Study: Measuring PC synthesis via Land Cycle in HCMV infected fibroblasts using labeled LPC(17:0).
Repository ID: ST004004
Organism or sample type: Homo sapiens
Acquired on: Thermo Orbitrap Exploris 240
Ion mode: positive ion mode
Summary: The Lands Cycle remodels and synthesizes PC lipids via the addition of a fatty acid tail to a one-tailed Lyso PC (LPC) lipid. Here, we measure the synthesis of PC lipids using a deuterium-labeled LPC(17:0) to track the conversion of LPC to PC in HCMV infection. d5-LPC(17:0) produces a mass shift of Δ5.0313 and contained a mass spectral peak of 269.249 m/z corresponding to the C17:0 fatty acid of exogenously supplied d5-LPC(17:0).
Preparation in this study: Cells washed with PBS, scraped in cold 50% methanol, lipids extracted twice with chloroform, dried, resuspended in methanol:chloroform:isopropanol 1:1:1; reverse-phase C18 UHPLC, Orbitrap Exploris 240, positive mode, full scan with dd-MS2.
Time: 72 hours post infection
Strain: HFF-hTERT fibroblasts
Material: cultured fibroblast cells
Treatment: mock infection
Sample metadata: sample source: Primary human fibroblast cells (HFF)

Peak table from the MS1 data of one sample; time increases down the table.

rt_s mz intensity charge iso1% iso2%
86 794.595 5.4e4 - - -
86 776.450 5.3e4 - - -
86 397.760 5.2e4 - - -
86 760.623 5.2e4 - - -
86 461.710 4.9e4 - - -
86 1307.104 4.7e4 - - -
87 809.460 2.4e5 - - -
87 786.436 1.7e5 - - -
87 777.486 1.6e5 - - -
87 779.483 1.6e5 - - -
87 1310.062 1.5e5 - - -
87 1306.068 1.4e5 - - -
87 804.506 1.3e5 - - -
87 775.489 1.3e5 - - -
87 432.694 1.2e5 - - -
87 925.377 1.1e5 - - -
87 776.524 1.1e5 - - -
87 666.525 1.1e5 - - -
87 635.585 1.1e5 - - -
87 517.671 1.1e5 - - -
87 927.374 1.0e5 - - -
87 806.502 9.8e4 - - -
87 1337.081 9.8e4 - - -
87 490.652 9.5e4 - - -
87 256.821 9.5e4 - - -
87 952.397 9.4e4 - - -
87 722.486 9.4e4 - - -
87 1010.355 9.3e4 - - -
87 548.611 9.2e4 - - -
87 660.607 9.2e4 - - -
87 781.480 9.0e4 - - -
87 985.333 8.8e4 - - -
87 813.454 8.8e4 - - -
87 923.380 8.6e4 - - -
87 867.419 8.5e4 - - -
87 254.824 8.3e4 - - -
87 788.432 8.3e4 - - -
87 1068.314 8.2e4 - - -
87 724.483 8.0e4 1 60 60
87 1360.105 7.9e4 - - -
87 658.610 7.7e4 - - -
87 865.422 7.6e4 - - -
87 519.668 6.8e4 - - -
87 803.543 6.8e4 - - -
87 1331.089 6.6e4 - - -
87 550.608 6.6e4 - - -
87 1339.077 6.4e4 - - -
87 1305.106 6.3e4 - - -
87 492.649 6.3e4 - - -
87 1320.217 6.2e4 - - -
87 1362.103 6.2e4 - - -
87 1325.173 6.1e4 - - -
87 792.598 6.0e4 - - -
87 513.677 5.9e4 - - -
87 795.555 5.9e4 - - -
87 544.690 5.9e4 - - -
87 401.754 5.8e4 - - -
87 956.390 5.8e4 - - -
87 1358.109 5.6e4 - - -
87 1014.275 5.6e4 - - -
87 771.570 5.6e4 - - -
87 1045.289 5.6e4 - - -
87 434.691 5.6e4 - - -
87 808.499 5.4e4 - - -
87 668.522 5.3e4 - - -
87 896.434 5.1e4 - - -
87 1128.270 5.0e4 - - -
87 1293.197 5.0e4 - - -
87 812.419 4.9e4 - - -
87 1327.170 4.9e4 - - -
87 552.605 4.8e4 - - -
87 921.383 4.8e4 - - -
87 1329.093 4.7e4 - - -
88 774.528 1.4e5 - - -
88 631.591 1.4e5 - - -
88 956.317 1.2e5 - - -
88 1312.058 1.2e5 - - -
88 840.400 1.1e5 - - -
88 1335.084 1.1e5 - - -
88 457.716 1.1e5 - - -
88 691.547 1.1e5 - - -
88 805.467 1.1e5 - - -
88 802.509 1.1e5 - - -
88 399.757 1.0e5 - - -
88 983.336 1.0e5 - - -
88 515.674 1.0e5 - - -
88 575.630 9.5e4 - - -
88 689.550 9.0e4 - - -
88 838.403 8.4e4 - - -
88 797.553 8.2e4 - - -
88 987.330 8.1e4 - - -
88 1314.056 7.7e4 - - -
88 1304.070 7.2e4 - - -
88 372.738 6.8e4 - - -
88 1070.311 6.6e4 - - -
88 902.353 6.5e4 - - -
88 960.312 6.5e4 - - -
88 428.700 6.4e4 - - -
88 602.649 6.4e4 - - -
88 892.441 6.0e4 - - -
